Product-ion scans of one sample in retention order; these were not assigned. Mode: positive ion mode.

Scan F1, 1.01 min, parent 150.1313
(93.0543, 11)
(107.0711, 9)
(115.9700, 15)
(120.0788, 36)
(121.0810, 12)
(132.0883, 12)
(134.0960, 49)
(135.1031, 100)
(136.1056, 17)
(150.1289, 19)

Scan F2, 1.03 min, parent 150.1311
(90.9005, 9)
(91.0547, 10)
(104.0185, 7)
(116.9257, 8)
(118.0648, 7)
(120.0807, 25)
(134.0959, 43)
(134.9397, 7)
(135.1044, 100)
(136.1073, 10)

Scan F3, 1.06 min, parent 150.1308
(108.9035, 6)
(118.0648, 8)
(120.0835, 18)
(121.0845, 8)
(123.1019, 7)
(134.0954, 37)
(134.9388, 6)
(135.1029, 100)
(136.1063, 16)
(150.1273, 21)

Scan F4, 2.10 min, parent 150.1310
(90.9071, 14)
(95.0676, 16)
(116.9292, 17)
(119.0747, 18)
(120.0827, 44)
(134.0972, 58)
(135.1042, 100)
(136.1083, 31)
(148.1168, 15)
(150.1318, 42)

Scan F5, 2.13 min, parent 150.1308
(94.0669, 10)
(107.0690, 10)
(108.0825, 11)
(116.9300, 19)
(120.0818, 18)
(133.1494, 9)
(134.0963, 100)
(135.1027, 96)
(136.1077, 9)
(150.1296, 17)

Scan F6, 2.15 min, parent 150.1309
(104.0509, 4)
(105.0684, 5)
(116.9320, 6)
(120.0798, 32)
(121.0853, 7)
(134.0953, 36)
(134.9419, 5)
(135.1028, 100)
(136.1080, 18)
(150.1297, 26)

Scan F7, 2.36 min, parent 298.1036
(110.0697, 14)
(134.0420, 15)
(135.0253, 12)
(136.0634, 100)
(137.0641, 12)
(152.0560, 30)
(165.0269, 12)
(204.9139, 17)
(260.8899, 14)
(262.8296, 12)

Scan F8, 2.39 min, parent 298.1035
(105.9516, 14)
(119.0347, 21)
(135.0271, 14)
(136.0620, 100)
(137.0676, 12)
(152.0557, 22)
(155.0380, 16)
(177.9086, 14)
(186.9042, 15)
(247.0886, 14)

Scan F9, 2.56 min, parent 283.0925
(116.1049, 17)
(117.0956, 16)
(136.0610, 100)
(167.9154, 16)
(175.9707, 18)
(215.9290, 16)
(216.1162, 15)
(223.0938, 24)
(243.9235, 21)
(262.9324, 15)

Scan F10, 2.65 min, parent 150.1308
(88.0138, 11)
(93.0601, 12)
(94.0640, 19)
(108.0825, 12)
(109.0883, 13)
(120.0803, 40)
(134.0960, 51)
(135.1041, 100)
(136.1040, 15)
(150.1277, 28)

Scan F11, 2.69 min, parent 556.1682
(136.0628, 100)
(137.0656, 14)
(199.0479, 10)
(207.0776, 18)
(216.0814, 11)
(296.1113, 12)
(323.0659, 10)
(374.3135, 11)
(522.4556, 11)
(556.1652, 24)

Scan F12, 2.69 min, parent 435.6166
(112.0488, 37)
(129.1021, 40)
(135.0253, 20)
(136.0600, 100)
(152.0573, 90)
(153.0522, 22)
(216.0911, 32)
(325.1782, 20)
(332.0772, 23)
(350.3636, 21)

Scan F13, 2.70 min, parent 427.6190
(107.9648, 15)
(112.0497, 85)
(136.0624, 100)
(152.0618, 16)
(161.0604, 20)
(192.0741, 27)
(216.0885, 58)
(223.1301, 16)
(249.0765, 15)
(332.0746, 23)

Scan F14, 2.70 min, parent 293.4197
(112.0547, 12)
(117.9979, 10)
(119.0343, 17)
(134.9422, 15)
(136.0629, 100)
(137.0636, 14)
(226.1218, 10)
(246.9046, 13)
(247.9816, 11)
(260.8976, 11)

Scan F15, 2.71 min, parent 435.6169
(112.0507, 52)
(136.0608, 100)
(137.0640, 61)
(152.0574, 67)
(263.0964, 30)
(322.8322, 24)
(332.0826, 32)
(350.1778, 24)
(369.8188, 25)
(387.8331, 25)

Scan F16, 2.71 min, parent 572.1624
(135.0270, 12)
(152.0573, 100)
(153.0475, 12)
(171.1133, 12)
(179.0763, 15)
(197.0206, 15)
(212.1301, 16)
(243.1353, 15)
(270.1035, 12)
(478.1226, 13)

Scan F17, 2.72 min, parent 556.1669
(127.0548, 11)
(129.0998, 8)
(136.0622, 100)
(137.0642, 14)
(295.1394, 9)
(330.8984, 7)
(333.8409, 8)
(334.1937, 10)
(402.1660, 8)
(450.9474, 7)

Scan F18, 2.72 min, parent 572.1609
(112.0495, 18)
(136.0597, 15)
(152.0570, 100)
(207.0761, 15)
(211.1425, 16)
(216.0931, 13)
(263.0909, 23)
(327.9978, 13)
(368.2355, 14)
(430.1549, 15)

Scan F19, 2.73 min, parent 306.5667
(106.0500, 52)
(136.0563, 100)
(140.0808, 57)
(154.9436, 65)
(157.9010, 68)
(234.9587, 69)
(251.0903, 68)
(272.9561, 56)
(291.1596, 57)
(296.9817, 53)

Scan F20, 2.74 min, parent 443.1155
(136.0593, 100)
(152.0563, 69)
(153.0560, 32)
(216.0840, 36)
(326.7591, 26)
(328.9391, 22)
(329.1594, 21)
(343.0118, 22)
(409.6679, 19)
(437.1963, 21)

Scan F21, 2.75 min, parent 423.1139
(112.0488, 100)
(136.0610, 87)
(137.0637, 36)
(139.0086, 19)
(181.0466, 19)
(206.9556, 33)
(216.0905, 38)
(228.0886, 25)
(305.0445, 39)
(305.0662, 24)

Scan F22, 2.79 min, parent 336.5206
(129.1038, 31)
(136.0760, 100)
(202.1229, 40)
(216.0637, 54)
(220.1136, 25)
(251.1065, 22)
(255.1408, 41)
(269.1206, 32)
(283.1385, 33)
(328.1960, 30)

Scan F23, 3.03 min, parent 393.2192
(129.0999, 92)
(167.1069, 81)
(215.0676, 82)
(248.1475, 81)
(254.0763, 92)
(265.1546, 81)
(309.1560, 82)
(333.6630, 100)
(336.8953, 88)
(378.6966, 87)

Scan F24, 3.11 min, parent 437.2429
(129.0998, 37)
(141.1026, 21)
(166.0588, 19)
(197.0761, 21)
(229.0607, 25)
(293.0916, 20)
(349.0088, 19)
(374.1363, 19)
(403.2043, 21)
(437.2379, 100)

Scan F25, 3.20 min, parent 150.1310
(94.0681, 6)
(95.0713, 5)
(107.0710, 4)
(116.9278, 4)
(120.0796, 24)
(122.0968, 4)
(134.0961, 47)
(135.1036, 100)
(136.1057, 21)
(137.1122, 8)

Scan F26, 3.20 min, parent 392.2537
(172.0977, 76)
(263.1778, 40)
(268.0560, 39)
(286.6907, 47)
(320.7166, 63)
(324.1881, 43)
(335.2128, 100)
(341.8809, 44)
(343.7239, 43)
(360.7124, 42)

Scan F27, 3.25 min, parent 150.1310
(93.0687, 6)
(103.9637, 6)
(106.0650, 8)
(107.0729, 6)
(120.0817, 21)
(134.0958, 41)
(134.9420, 9)
(135.0738, 6)
(135.1034, 100)
(136.1081, 13)

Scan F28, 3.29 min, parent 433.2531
(120.0779, 36)
(150.0336, 19)
(169.1340, 100)
(189.1235, 43)
(197.1267, 46)
(217.1317, 34)
(245.1262, 23)
(246.1383, 23)
(287.1809, 39)
(373.2240, 21)

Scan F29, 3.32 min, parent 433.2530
(120.0821, 29)
(169.1332, 100)
(187.1464, 22)
(197.1272, 33)
(217.1378, 54)
(248.1219, 23)
(257.1079, 21)
(286.1700, 36)
(288.1853, 21)
(326.9458, 23)

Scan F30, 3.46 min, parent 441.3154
(116.0702, 50)
(131.0885, 7)
(165.0706, 7)
(185.1652, 100)
(186.1658, 23)
(213.1582, 51)
(214.1608, 9)
(229.1543, 28)
(258.9259, 7)
(329.8933, 7)

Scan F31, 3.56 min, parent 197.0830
(113.9600, 13)
(132.9659, 16)
(133.9706, 15)
(140.9609, 17)
(156.9614, 100)
(158.9682, 14)
(170.9596, 17)
(174.9711, 57)
(175.9750, 14)
(176.9783, 26)

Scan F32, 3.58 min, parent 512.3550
(116.0688, 18)
(143.1189, 36)
(171.1129, 100)
(199.1814, 12)
(213.1551, 16)
(227.1714, 27)
(229.1556, 42)
(239.1775, 22)
(284.1964, 85)
(361.2006, 12)

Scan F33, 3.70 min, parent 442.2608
(121.0920, 17)
(139.0041, 16)
(149.1306, 26)
(184.0724, 100)
(186.1679, 16)
(201.1453, 15)
(257.1750, 41)
(259.1914, 25)
(362.9351, 15)
(374.8567, 20)

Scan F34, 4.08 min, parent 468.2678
(103.8563, 23)
(104.1059, 100)
(131.0940, 22)
(132.1008, 21)
(173.0188, 25)
(251.0905, 19)
(252.1417, 19)
(283.1899, 31)
(388.9113, 19)
(421.9151, 21)

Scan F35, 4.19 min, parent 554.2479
(137.0593, 36)
(147.1154, 10)
(231.1750, 26)
(249.1847, 29)
(277.1807, 100)
(278.1826, 26)
(351.2156, 44)
(352.2291, 23)
(353.2236, 10)
(369.2284, 16)

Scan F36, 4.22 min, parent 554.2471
(139.0368, 19)
(179.1052, 22)
(203.0718, 20)
(222.1081, 19)
(231.1746, 29)
(277.1806, 100)
(369.2223, 24)
(397.2003, 20)
(409.2085, 21)
(467.1623, 22)

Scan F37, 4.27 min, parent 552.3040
(135.0459, 10)
(184.0733, 100)
(233.1143, 8)
(269.1844, 9)
(277.1780, 22)
(328.1415, 10)
(339.0605, 8)
(351.2135, 11)
(394.8872, 9)
(491.2829, 10)

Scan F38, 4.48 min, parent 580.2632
(106.0479, 25)
(137.0589, 23)
(161.1004, 28)
(165.0932, 17)
(285.1818, 26)
(303.1949, 100)
(304.1997, 26)
(377.2325, 33)
(396.2491, 23)
(430.1918, 19)

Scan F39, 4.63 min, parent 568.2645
(137.0594, 14)
(231.1740, 7)
(232.1823, 9)
(249.1831, 18)
(277.1794, 100)
(278.1822, 12)
(295.1884, 8)
(351.2161, 49)
(352.2189, 14)
(383.2378, 20)

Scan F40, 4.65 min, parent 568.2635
(137.0602, 17)
(231.1765, 10)
(249.1875, 14)
(277.1791, 100)
(278.1835, 20)
(295.1986, 8)
(351.2171, 51)
(352.2207, 13)
(364.2124, 9)
(383.2419, 21)

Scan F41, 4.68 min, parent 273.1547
(105.0690, 47)
(107.0847, 98)
(113.9865, 57)
(213.1259, 44)
(222.1343, 76)
(226.1222, 79)
(231.1413, 50)
(235.1262, 44)
(244.1307, 100)
(253.1363, 53)

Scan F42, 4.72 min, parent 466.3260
(158.0799, 82)
(209.1324, 49)
(213.1648, 53)
(223.1504, 32)
(227.1440, 76)
(319.2444, 68)
(320.2423, 32)
(337.2518, 100)
(412.2832, 91)
(413.2885, 32)

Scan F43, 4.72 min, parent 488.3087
(236.0960, 71)
(283.1672, 75)
(318.9532, 73)
(337.9957, 72)
(339.0869, 92)
(357.8499, 70)
(406.2395, 73)
(414.2745, 80)
(452.2631, 100)
(470.2761, 81)

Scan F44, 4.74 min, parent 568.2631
(184.0732, 11)
(249.1808, 18)
(260.0481, 12)
(277.1790, 100)
(278.1827, 18)
(291.1220, 15)
(351.2159, 52)
(364.2108, 13)
(431.1797, 15)
(452.8339, 10)

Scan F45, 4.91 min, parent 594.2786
(120.0780, 14)
(184.0830, 14)
(285.1824, 21)
(303.1953, 100)
(304.1965, 23)
(362.2368, 12)
(377.2319, 50)
(378.2320, 19)
(391.2283, 11)
(409.2522, 24)

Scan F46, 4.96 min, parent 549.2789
(137.0960, 46)
(170.0551, 49)
(181.0388, 46)
(197.0817, 49)
(295.1108, 100)
(347.2154, 46)
(349.1873, 47)
(358.1145, 56)
(373.3206, 50)
(421.1875, 44)

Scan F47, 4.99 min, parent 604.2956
(123.0819, 31)
(133.1011, 34)
(137.0969, 25)
(184.0735, 100)
(231.1376, 21)
(233.1551, 28)
(327.2280, 20)
(333.1429, 18)
(413.4790, 19)
(442.2540, 22)

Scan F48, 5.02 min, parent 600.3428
(137.0913, 35)
(183.1739, 45)
(184.0749, 100)
(185.0685, 26)
(229.1240, 23)
(255.1240, 26)
(257.2100, 39)
(490.3312, 23)
(490.8381, 24)
(541.7912, 23)

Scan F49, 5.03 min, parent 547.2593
(211.0646, 30)
(253.1572, 31)
(278.1097, 31)
(333.2087, 30)
(347.9392, 32)
(392.2112, 32)
(401.1214, 30)
(422.2832, 31)
(428.4358, 34)
(547.2520, 100)

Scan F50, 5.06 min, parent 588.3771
(121.0701, 10)
(175.1551, 11)
(183.1039, 10)
(184.0731, 100)
(338.9145, 10)
(381.1869, 10)
(399.9104, 12)
(405.3022, 10)
(488.0512, 11)
(491.8308, 12)

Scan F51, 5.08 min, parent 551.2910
(162.1049, 11)
(235.1548, 12)
(251.1344, 12)
(253.1052, 12)
(282.1297, 12)
(302.9237, 12)
(393.3270, 12)
(441.9905, 12)
(549.2666, 100)
(551.2844, 72)

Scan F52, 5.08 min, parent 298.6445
(106.0254, 25)
(107.0834, 18)
(141.0529, 21)
(155.0876, 31)
(168.0677, 20)
(179.0094, 20)
(236.9773, 20)
(240.2318, 100)
(247.9874, 20)
(261.1350, 18)

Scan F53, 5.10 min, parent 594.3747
(104.1053, 100)
(132.1007, 76)
(146.1086, 29)
(184.0786, 30)
(255.0704, 33)
(277.2203, 44)
(305.2073, 81)
(306.2025, 39)
(350.2039, 27)
(379.2451, 68)

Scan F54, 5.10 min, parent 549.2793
(132.1045, 19)
(211.0358, 17)
(247.0704, 17)
(256.1745, 15)
(282.1436, 18)
(289.1836, 16)
(294.0229, 15)
(321.1359, 15)
(375.0652, 15)
(547.2448, 100)

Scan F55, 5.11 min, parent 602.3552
(165.1243, 22)
(184.0730, 100)
(199.1506, 34)
(209.0802, 22)
(209.1349, 22)
(215.1612, 20)
(249.1048, 20)
(312.2678, 20)
(353.2233, 21)
(433.0539, 21)

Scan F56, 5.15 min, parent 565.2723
(190.0878, 14)
(259.0813, 15)
(275.0753, 16)
(291.2007, 14)
(358.1236, 19)
(376.0949, 18)
(439.1541, 100)
(440.1590, 38)
(441.1715, 63)
(442.1729, 16)

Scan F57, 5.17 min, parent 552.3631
(104.1068, 82)
(132.1018, 55)
(133.1094, 19)
(146.0819, 19)
(162.0163, 19)
(184.0726, 100)
(253.1391, 24)
(534.3455, 75)
(534.4463, 29)
(535.3456, 63)

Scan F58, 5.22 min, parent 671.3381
(183.0636, 90)
(344.1187, 82)
(344.1461, 93)
(364.6699, 97)
(386.8262, 85)
(423.2448, 88)
(478.9276, 100)
(519.3445, 78)
(543.3074, 79)
(669.3284, 82)

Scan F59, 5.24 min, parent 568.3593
(97.0730, 3)
(104.1078, 11)
(132.1026, 7)
(134.1274, 4)
(439.2134, 4)
(442.2437, 100)
(443.2440, 28)
(444.2494, 7)
(534.3468, 3)
(550.3390, 3)

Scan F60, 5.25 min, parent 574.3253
(104.1074, 19)
(105.0299, 10)
(181.0820, 10)
(184.0747, 100)
(185.0794, 13)
(302.8793, 12)
(312.1237, 14)
(313.1617, 11)
(404.7811, 10)
(427.1766, 10)

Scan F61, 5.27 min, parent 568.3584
(104.1066, 33)
(132.1015, 29)
(169.0135, 13)
(371.8573, 14)
(441.1545, 12)
(442.1834, 11)
(442.2405, 100)
(442.3299, 10)
(443.2505, 23)
(445.2646, 11)

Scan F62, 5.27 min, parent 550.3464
(104.1075, 100)
(105.1053, 19)
(132.1015, 36)
(153.1286, 20)
(184.0731, 35)
(188.9807, 20)
(193.0875, 41)
(363.6786, 21)
(391.2461, 20)
(465.2508, 19)

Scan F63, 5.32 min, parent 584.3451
(104.1069, 17)
(119.0833, 10)
(147.0818, 10)
(184.0735, 100)
(325.4043, 10)
(388.1266, 10)
(546.7778, 10)
(566.3224, 19)
(567.3201, 10)
(567.4644, 10)

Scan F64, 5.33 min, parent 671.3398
(105.0705, 28)
(121.1018, 30)
(159.1179, 33)
(163.0629, 31)
(171.1149, 35)
(215.1784, 100)
(229.1935, 32)
(239.1806, 76)
(257.1916, 45)
(275.1998, 37)

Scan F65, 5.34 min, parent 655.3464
(97.0282, 44)
(127.0372, 54)
(131.0842, 31)
(145.0493, 67)
(147.1155, 57)
(161.1351, 26)
(187.1498, 24)
(215.1805, 41)
(257.1903, 31)
(331.2247, 100)

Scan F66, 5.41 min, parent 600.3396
(184.0744, 100)
(185.0713, 15)
(276.1278, 12)
(334.2003, 8)
(375.1371, 8)
(411.1210, 12)
(474.2262, 15)
(539.0236, 9)
(539.3286, 8)
(545.2264, 21)

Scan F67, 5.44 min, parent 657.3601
(97.0300, 56)
(127.0382, 94)
(133.0986, 39)
(135.1149, 47)
(145.0487, 48)
(145.1000, 48)
(147.1163, 56)
(161.1304, 90)
(259.2068, 49)
(333.2417, 100)

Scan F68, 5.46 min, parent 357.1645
(131.0006, 30)
(147.0315, 40)
(156.0367, 55)
(191.0392, 25)
(228.0585, 59)
(237.0615, 39)
(261.0275, 35)
(276.1309, 100)
(293.0566, 47)
(357.1593, 71)

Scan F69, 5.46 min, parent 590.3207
(175.1485, 10)
(179.1432, 8)
(289.2157, 11)
(331.2644, 20)
(332.2684, 9)
(349.2748, 12)
(387.2892, 10)
(405.2985, 100)
(406.3001, 20)
(468.2587, 44)

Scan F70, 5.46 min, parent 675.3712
(135.1179, 27)
(161.1328, 64)
(163.0596, 41)
(163.1100, 28)
(163.1498, 27)
(175.1482, 43)
(231.2078, 27)
(259.2049, 27)
(351.2512, 45)
(673.3490, 100)

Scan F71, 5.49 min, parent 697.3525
(353.1929, 29)
(358.1660, 33)
(369.2100, 30)
(417.2635, 33)
(425.1915, 33)
(513.0772, 31)
(542.0322, 34)
(546.4428, 29)
(567.2984, 33)
(695.3273, 100)

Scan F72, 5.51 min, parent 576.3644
(104.1064, 100)
(123.0847, 19)
(132.1027, 53)
(186.0837, 18)
(217.1653, 19)
(226.1665, 20)
(233.1208, 18)
(237.1613, 30)
(332.0000, 20)
(519.2855, 24)

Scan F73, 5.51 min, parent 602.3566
(104.1059, 8)
(125.0001, 12)
(129.0728, 6)
(184.0730, 100)
(185.0744, 20)
(186.0826, 7)
(315.1650, 6)
(431.2910, 7)
(474.2397, 8)
(534.8561, 6)

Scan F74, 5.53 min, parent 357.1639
(147.0301, 43)
(156.0363, 52)
(158.9934, 39)
(195.1043, 53)
(275.0483, 38)
(276.1318, 100)
(293.0548, 83)
(311.0620, 38)
(315.1677, 40)
(355.1867, 57)

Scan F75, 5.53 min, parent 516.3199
(133.1013, 10)
(135.1203, 10)
(164.1487, 15)
(177.1268, 9)
(184.0740, 100)
(211.0916, 9)
(235.1216, 10)
(259.2083, 10)
(307.0252, 9)
(367.2665, 9)

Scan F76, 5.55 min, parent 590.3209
(184.0739, 41)
(295.2479, 20)
(331.2633, 26)
(387.2872, 100)
(388.2943, 28)
(405.2998, 60)
(468.2606, 30)
(485.2650, 17)
(503.2712, 37)
(588.3653, 19)

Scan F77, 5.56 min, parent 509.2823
(95.0850, 66)
(199.1518, 71)
(233.7319, 100)
(234.1367, 99)
(241.0695, 68)
(277.1280, 66)
(280.9644, 68)
(368.1859, 66)
(386.8769, 66)
(392.2188, 75)

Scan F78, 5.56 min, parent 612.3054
(131.0860, 13)
(184.0782, 15)
(207.9983, 100)
(276.1250, 17)
(291.2105, 13)
(387.2968, 21)
(427.2797, 24)
(507.2483, 18)
(525.2689, 15)
(594.2823, 17)

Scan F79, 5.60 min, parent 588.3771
(119.0860, 18)
(123.0400, 9)
(165.0856, 9)
(183.1169, 9)
(184.0739, 100)
(189.1228, 9)
(295.2794, 11)
(387.2895, 23)
(388.2941, 19)
(476.9647, 11)

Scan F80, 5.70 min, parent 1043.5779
(433.2151, 3)
(530.2520, 5)
(531.2601, 3)
(532.3298, 3)
(532.3783, 3)
(533.2721, 100)
(533.3777, 3)
(533.4212, 3)
(534.2766, 36)
(535.2738, 10)

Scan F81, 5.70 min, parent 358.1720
(111.9843, 75)
(131.0041, 68)
(148.0320, 69)
(164.0365, 74)
(233.1725, 66)
(236.0777, 65)
(275.1170, 78)
(293.0441, 92)
(293.1293, 66)
(311.0637, 100)

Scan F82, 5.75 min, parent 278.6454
(104.1087, 64)
(125.0005, 95)
(131.0023, 47)
(137.0166, 33)
(151.0813, 39)
(159.0758, 43)
(162.9452, 56)
(181.0281, 60)
(184.0726, 100)
(240.0976, 68)

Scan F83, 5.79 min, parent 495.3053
(97.0273, 42)
(105.0690, 56)
(119.0839, 44)
(127.0394, 44)
(131.0850, 50)
(133.0996, 67)
(161.1333, 59)
(173.1326, 45)
(184.0721, 100)
(333.2447, 52)

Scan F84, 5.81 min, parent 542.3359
(104.1069, 27)
(105.1087, 3)
(124.9992, 4)
(181.0237, 2)
(184.0740, 100)
(185.0766, 5)
(258.1108, 7)
(481.2339, 3)
(482.2328, 3)
(524.3137, 6)

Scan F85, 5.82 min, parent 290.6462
(104.1061, 37)
(112.9877, 18)
(117.0701, 17)
(125.0029, 22)
(180.9577, 19)
(184.0739, 100)
(236.9865, 11)
(240.1036, 18)
(243.1767, 20)
(263.1269, 13)

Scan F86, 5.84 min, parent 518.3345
(104.1064, 27)
(105.1113, 6)
(124.9994, 6)
(184.0734, 100)
(185.0747, 8)
(258.1124, 3)
(263.1747, 2)
(335.2570, 7)
(441.2376, 3)
(500.3112, 4)

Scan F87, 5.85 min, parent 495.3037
(104.1074, 27)
(119.0866, 14)
(123.0842, 14)
(124.9975, 13)
(132.1032, 14)
(135.1184, 16)
(184.0742, 100)
(185.0808, 14)
(417.2430, 12)
(476.3282, 14)

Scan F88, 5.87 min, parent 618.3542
(173.0193, 36)
(184.0790, 32)
(242.0429, 23)
(360.2981, 23)
(377.2970, 26)
(433.3307, 100)
(434.3310, 46)
(466.0580, 22)
(535.2792, 28)
(536.3141, 22)

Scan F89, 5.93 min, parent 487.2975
(156.0310, 23)
(157.0370, 23)
(185.0548, 27)
(203.0532, 100)
(216.0669, 42)
(231.0471, 24)
(259.0770, 38)
(312.9080, 23)
(325.2348, 29)
(330.9349, 29)

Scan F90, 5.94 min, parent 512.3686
(93.0659, 13)
(104.1066, 100)
(104.1425, 9)
(105.1124, 16)
(132.1013, 54)
(136.0634, 10)
(161.1335, 9)
(333.8811, 9)
(344.1003, 9)
(345.8783, 9)

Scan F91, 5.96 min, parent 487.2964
(129.9857, 13)
(132.0975, 13)
(218.9139, 15)
(277.0686, 15)
(337.8750, 12)
(372.9021, 13)
(373.1788, 15)
(398.1655, 13)
(407.2470, 15)
(487.2903, 100)

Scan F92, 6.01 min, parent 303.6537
(104.1065, 16)
(112.9902, 20)
(125.0004, 22)
(158.0385, 18)
(162.9462, 21)
(166.0608, 23)
(181.0266, 20)
(184.0727, 100)
(185.0744, 25)
(240.0985, 96)

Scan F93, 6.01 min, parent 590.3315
(146.9817, 100)
(179.1424, 12)
(385.2735, 58)
(386.2751, 16)
(405.2997, 52)
(406.3094, 25)
(407.2539, 48)
(408.2534, 20)
(531.2490, 85)
(532.2504, 31)

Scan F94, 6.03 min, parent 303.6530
(91.0556, 37)
(118.0734, 27)
(124.9972, 40)
(162.9447, 29)
(178.0947, 25)
(180.9599, 29)
(184.0728, 100)
(212.2435, 96)
(224.1149, 32)
(240.0983, 45)

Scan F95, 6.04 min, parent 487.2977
(136.0842, 79)
(181.0817, 80)
(185.0426, 83)
(185.0805, 90)
(273.1666, 79)
(293.0508, 86)
(316.7320, 87)
(348.1803, 79)
(349.0015, 100)
(359.2176, 80)

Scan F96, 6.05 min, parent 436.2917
(111.0827, 13)
(162.0343, 11)
(264.2693, 100)
(265.2743, 36)
(282.2807, 56)
(283.2870, 17)
(324.1101, 12)
(362.2442, 39)
(363.2480, 21)
(436.2974, 14)

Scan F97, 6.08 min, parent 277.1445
(93.0693, 19)
(97.0268, 19)
(111.0193, 29)
(131.0023, 100)
(147.0311, 27)
(149.0121, 37)
(156.0355, 89)
(191.0206, 18)
(203.0236, 18)
(217.0376, 19)

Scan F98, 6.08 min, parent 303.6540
(104.1062, 100)
(112.9909, 70)
(118.9185, 42)
(131.0043, 42)
(136.9305, 51)
(180.9550, 45)
(184.0752, 80)
(192.9584, 52)
(212.2383, 53)
(240.1006, 69)

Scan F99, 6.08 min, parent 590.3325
(104.1065, 30)
(146.9825, 13)
(184.0749, 14)
(241.2771, 3)
(277.1399, 5)
(488.2209, 4)
(531.2460, 100)
(532.2535, 22)
(533.2510, 6)
(590.3251, 11)

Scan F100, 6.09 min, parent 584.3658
(104.1091, 8)
(167.0634, 10)
(267.1614, 9)
(278.9271, 8)
(454.9933, 9)
(481.2546, 15)
(525.2807, 100)
(526.2832, 44)
(527.2830, 8)
(554.7983, 9)

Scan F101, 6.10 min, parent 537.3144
(104.1059, 90)
(131.0859, 91)
(146.9852, 81)
(195.1092, 91)
(291.1492, 95)
(316.1900, 100)
(393.2281, 79)
(401.3958, 89)
(430.3115, 81)
(521.3367, 83)

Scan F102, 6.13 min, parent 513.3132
(121.0631, 80)
(132.1000, 96)
(145.1065, 95)
(184.0676, 99)
(185.0474, 88)
(201.0402, 80)
(233.2294, 83)
(369.2089, 100)
(377.8134, 92)
(399.1676, 91)

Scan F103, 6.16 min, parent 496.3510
(109.1027, 13)
(125.0012, 12)
(154.9510, 13)
(184.0728, 100)
(220.1192, 12)
(257.0726, 12)
(261.0799, 13)
(415.2679, 12)
(424.6613, 11)
(480.3253, 12)

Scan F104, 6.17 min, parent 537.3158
(185.0208, 74)
(185.0415, 84)
(193.0789, 72)
(202.0917, 88)
(274.0618, 76)
(277.1764, 100)
(281.1644, 72)
(285.1226, 81)
(331.3001, 67)
(375.2532, 67)

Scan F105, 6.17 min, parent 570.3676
(104.1049, 10)
(125.0023, 10)
(146.9814, 19)
(184.0744, 100)
(251.1280, 6)
(363.2932, 8)
(364.2938, 7)
(378.2083, 6)
(385.2744, 7)
(387.2884, 14)

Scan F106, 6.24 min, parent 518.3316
(104.1064, 29)
(146.9816, 13)
(263.1551, 4)
(313.2731, 8)
(314.2782, 5)
(415.2121, 5)
(459.2462, 100)
(460.2567, 30)
(515.3781, 4)
(518.3284, 4)

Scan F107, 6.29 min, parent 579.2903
(115.0376, 9)
(230.9930, 16)
(231.9990, 6)
(249.0013, 11)
(341.0476, 16)
(353.2662, 100)
(354.2723, 36)
(355.2735, 6)
(371.2641, 6)
(561.2693, 8)

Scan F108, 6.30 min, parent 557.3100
(95.0853, 14)
(123.1169, 15)
(221.2242, 13)
(239.2384, 81)
(240.2421, 10)
(241.2467, 8)
(258.2538, 8)
(313.2748, 100)
(314.2769, 19)
(357.1779, 7)

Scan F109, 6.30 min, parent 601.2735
(106.9580, 57)
(290.2133, 55)
(295.1296, 55)
(345.0118, 83)
(363.2524, 56)
(375.2464, 58)
(393.2604, 100)
(415.2299, 55)
(427.2506, 57)
(599.2271, 73)

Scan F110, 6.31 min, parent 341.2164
(98.1121, 50)
(117.0934, 100)
(119.1106, 49)
(122.1206, 43)
(134.1238, 54)
(157.1273, 51)
(159.1467, 47)
(161.1663, 44)
(173.1685, 56)
(212.1881, 52)

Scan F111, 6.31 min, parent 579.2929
(104.1265, 7)
(184.1060, 6)
(231.0368, 11)
(249.0521, 10)
(339.2294, 11)
(341.1161, 23)
(353.3343, 100)
(354.3354, 17)
(357.2431, 11)
(482.4579, 8)

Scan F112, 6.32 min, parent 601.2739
(104.1262, 100)
(217.1610, 46)
(255.2273, 51)
(289.0494, 45)
(302.2778, 55)
(341.2661, 91)
(345.0994, 59)
(351.2998, 51)
(363.2482, 58)
(432.8168, 53)

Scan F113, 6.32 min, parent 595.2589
(140.1125, 57)
(184.1372, 50)
(298.6982, 81)
(329.1832, 48)
(357.0824, 59)
(359.2039, 48)
(369.2826, 48)
(445.3587, 56)
(577.3582, 49)
(593.4346, 100)

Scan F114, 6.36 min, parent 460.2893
(120.9665, 8)
(145.9969, 8)
(164.0100, 7)
(176.9923, 74)
(195.0048, 11)
(337.2738, 12)
(399.2234, 8)
(417.2363, 100)
(418.2407, 36)
(419.2413, 9)

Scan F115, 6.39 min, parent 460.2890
(120.9698, 11)
(145.9995, 7)
(176.9918, 57)
(195.0034, 17)
(210.9648, 5)
(229.0339, 5)
(293.1295, 5)
(337.2733, 13)
(417.2376, 100)
(418.2397, 15)

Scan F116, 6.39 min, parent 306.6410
(136.9322, 70)
(154.9411, 86)
(172.9448, 44)
(174.9483, 35)
(184.0741, 100)
(211.9635, 50)
(228.1042, 34)
(228.9805, 37)
(240.0959, 65)
(261.1580, 42)

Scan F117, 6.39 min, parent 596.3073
(120.9664, 13)
(135.1156, 7)
(146.9817, 29)
(207.9989, 100)
(389.3043, 41)
(390.3076, 10)
(391.3156, 7)
(411.2832, 16)
(509.2577, 11)
(535.2819, 15)

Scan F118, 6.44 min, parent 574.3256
(106.0748, 13)
(119.0841, 14)
(173.1283, 13)
(184.0736, 89)
(185.0793, 28)
(203.1858, 16)
(247.1707, 14)
(389.3045, 100)
(390.3110, 17)
(572.3768, 14)

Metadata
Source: Acropora yongei
Acquired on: maXis
Preparation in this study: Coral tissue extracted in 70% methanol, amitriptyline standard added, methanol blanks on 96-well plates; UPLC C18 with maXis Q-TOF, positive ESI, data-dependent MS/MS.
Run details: extract: 70% methanol; method: C18 UPLC, positive ESI, maXis Q-TOF; material: coral tissue extract
Data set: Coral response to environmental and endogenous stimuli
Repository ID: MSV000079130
